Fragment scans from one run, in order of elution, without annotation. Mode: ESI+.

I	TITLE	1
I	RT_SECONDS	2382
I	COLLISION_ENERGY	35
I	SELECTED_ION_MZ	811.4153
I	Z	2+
M/Z  Height
736.6325  1.000
680.1183  0.460
737.4843  0.233
788.2214  0.203
1164.5178  0.141
1165.5809  0.114
722.7197  0.108
680.9428  0.101
666.1585  0.098
793.6542  0.072
1065.4681  0.059
1222.6011  0.057
1221.6470  0.046
801.7155  0.045
END

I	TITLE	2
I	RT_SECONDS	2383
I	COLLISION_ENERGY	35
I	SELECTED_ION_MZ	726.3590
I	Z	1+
M/Z  Height
613.4149  1.000
627.5530  0.477
608.3358  0.442
609.4880  0.231
628.2927  0.114
707.2628  0.104
595.3666  0.102
614.5019  0.087
682.4673  0.066
501.5619  0.055
612.5522  0.055
529.4111  0.051
477.1169  0.051
553.4269  0.044
END

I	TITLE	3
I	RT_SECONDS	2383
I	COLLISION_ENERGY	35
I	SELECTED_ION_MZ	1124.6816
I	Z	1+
M/Z  Height
1066.6674  1.000
1065.6741  0.732
1106.6447  0.276
1105.6578  0.168
994.5907  0.069
995.6862  0.067
1096.7267  0.040
1038.6636  0.032
1037.6968  0.027
1095.6399  0.024
863.4731  0.022
1062.7305  0.021
864.5215  0.017
785.5930  0.013
END

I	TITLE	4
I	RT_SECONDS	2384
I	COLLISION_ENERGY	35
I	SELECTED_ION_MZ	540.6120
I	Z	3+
M/Z  Height
522.5480  1.000
736.3892  0.713
314.5712  0.575
337.3644  0.569
452.2245  0.420
729.0153  0.395
504.0652  0.343
523.4626  0.315
504.8742  0.265
512.2902  0.249
456.1316  0.249
441.9727  0.229
480.4090  0.213
497.6374  0.211
END

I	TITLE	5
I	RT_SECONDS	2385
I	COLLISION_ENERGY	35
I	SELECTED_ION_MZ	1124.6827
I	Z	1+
M/Z  Height
1066.6677  1.000
1065.6625  0.749
1106.6796  0.301
1105.6489  0.158
995.7297  0.068
994.5963  0.059
1096.6709  0.039
1038.6416  0.033
863.5099  0.021
1095.6555  0.021
864.4950  0.020
1037.6453  0.019
899.6481  0.019
898.4360  0.014
END

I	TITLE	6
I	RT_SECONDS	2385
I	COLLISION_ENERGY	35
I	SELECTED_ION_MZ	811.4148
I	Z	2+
M/Z  Height
736.6230  1.000
680.0786  0.511
1164.5488  0.179
737.5628  0.167
788.5662  0.167
1165.5946  0.134
680.9816  0.133
723.1389  0.108
666.5480  0.103
787.7843  0.087
793.1655  0.074
722.3806  0.072
1065.5178  0.067
665.8387  0.066
END

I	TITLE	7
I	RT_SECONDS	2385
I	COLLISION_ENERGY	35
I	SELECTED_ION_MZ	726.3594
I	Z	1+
M/Z  Height
613.3731  1.000
627.4588  0.760
609.1254  0.301
614.5612  0.299
608.2275  0.218
690.3737  0.197
708.0770  0.142
628.2749  0.141
341.9925  0.138
707.3255  0.123
556.7107  0.099
645.6499  0.096
553.4848  0.091
652.4776  0.081
END

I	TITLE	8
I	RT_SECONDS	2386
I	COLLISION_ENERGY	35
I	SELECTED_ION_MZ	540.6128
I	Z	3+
M/Z  Height
736.3176  1.000
523.7971  0.644
512.2805  0.556
522.0393  0.410
233.3420  0.385
327.2557  0.339
253.3206  0.304
523.1487  0.288
456.6083  0.213
316.6162  0.194
379.2225  0.155
808.2373  0.128
311.2465  0.118
309.8721  0.084
END

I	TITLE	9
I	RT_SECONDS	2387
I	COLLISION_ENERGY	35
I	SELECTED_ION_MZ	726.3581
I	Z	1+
M/Z  Height
613.4962  1.000
627.3054  0.630
608.1823  0.473
609.3801  0.281
707.4577  0.182
628.2978  0.160
614.5772  0.158
708.5340  0.145
642.4440  0.127
514.3155  0.120
703.0759  0.094
584.2009  0.080
440.9457  0.078
262.3111  0.073
END

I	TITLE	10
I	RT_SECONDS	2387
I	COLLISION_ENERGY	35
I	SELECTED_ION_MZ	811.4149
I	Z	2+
M/Z  Height
736.5779  1.000
680.1046  0.442
737.4692  0.208
788.5399  0.166
1164.5786  0.143
1165.5625  0.124
787.8121  0.118
722.6622  0.100
793.1169  0.089
680.9401  0.089
666.5169  0.085
665.7858  0.071
1065.4921  0.065
1222.6608  0.055
END

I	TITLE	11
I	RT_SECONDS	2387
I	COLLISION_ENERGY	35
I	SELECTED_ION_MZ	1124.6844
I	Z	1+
M/Z  Height
1066.6572  1.000
1065.6753  0.998
1106.6570  0.263
1105.6879  0.240
995.6740  0.077
994.6130  0.069
1096.7737  0.041
1038.7605  0.039
1095.6519  0.039
1037.5898  0.037
864.5148  0.025
863.4655  0.024
898.6012  0.023
1067.5210  0.022
END

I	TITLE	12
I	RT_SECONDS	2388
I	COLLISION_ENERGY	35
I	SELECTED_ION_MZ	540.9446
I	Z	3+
M/Z  Height
736.6155  1.000
509.9911  0.140
523.5357  0.066
491.4352  0.065
497.6480  0.058
582.9586  0.033
327.1974  0.028
307.1534  0.027
1066.5453  0.024
522.1766  0.023
455.9286  0.023
727.7993  0.021
1119.8777  0.020
498.4483  0.016
END

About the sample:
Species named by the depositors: Brassica oleracea var. capitata
Acquired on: LTQ-FT (Thermo Fisher Scientific)
Sample: tissue: leaf; organism: Brassica oleracea var. capitata; cultivar: Teruyoshi
Study: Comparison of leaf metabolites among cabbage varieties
